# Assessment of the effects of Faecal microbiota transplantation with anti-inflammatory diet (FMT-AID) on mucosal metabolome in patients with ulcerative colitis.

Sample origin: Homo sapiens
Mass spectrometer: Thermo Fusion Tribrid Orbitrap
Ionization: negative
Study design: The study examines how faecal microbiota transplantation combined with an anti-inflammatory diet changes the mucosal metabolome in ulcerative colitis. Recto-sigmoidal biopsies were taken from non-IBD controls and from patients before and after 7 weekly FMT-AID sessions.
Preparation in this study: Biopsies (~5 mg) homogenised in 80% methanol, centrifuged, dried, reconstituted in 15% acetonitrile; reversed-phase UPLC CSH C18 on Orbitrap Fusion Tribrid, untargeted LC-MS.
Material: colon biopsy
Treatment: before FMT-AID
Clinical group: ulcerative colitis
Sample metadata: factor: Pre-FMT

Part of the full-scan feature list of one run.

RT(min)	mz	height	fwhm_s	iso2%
6.67	189.858	1.7e4	28	-
6.67	197.890	1.6e4	21	-
6.67	273.146	1.6e4	16	-
6.70	134.865	7.8e4	80	-
6.70	160.842	6.8e4	28	-
6.70	197.808	6.8e4	10	-
6.70	162.839	6.8e4	26	-
6.70	769.862	5.5e4	12	-
6.70	195.811	5.0e4	12	-
6.70	552.275	4.6e4	9	-
6.70	428.253	4.4e4	10	-
6.70	164.836	1.9e4	24	-
6.70	201.889	1.3e4	45	-
6.73	421.014	5.1e4	7	-
6.73	146.923	4.5e4	12	-
6.73	135.030	4.4e4	207	-
6.73	619.239	3.0e4	10	-
6.73	543.280	2.4e4	10	-
6.73	263.104	2.3e4	19	-
6.73	855.935	2.0e4	7	-
6.73	218.069	2.0e4	17	-
6.73	213.880	1.8e4	80	-
6.73	529.264	1.6e4	7	-
6.73	815.408	1.5e4	12	-
6.73	241.120	1.4e4	9	-
6.73	124.895	1.4e4	205	-
6.73	300.194	1.3e4	10	-
6.76	661.784	1.3e5	9	-
6.76	438.004	6.9e4	7	-
6.76	829.884	3.7e4	7	-
6.76	669.469	3.5e4	12	-
6.76	672.775	2.9e4	7	-
6.76	465.200	2.6e4	9	-
6.76	746.287	2.1e4	36	-
6.76	444.248	1.9e4	12	-
6.76	277.877	1.8e4	90	-
6.76	677.249	1.7e4	7	-
6.76	675.876	1.5e4	7	-
6.76	299.925	1.5e4	87	-
6.79	818.893	2.0e5	7	-
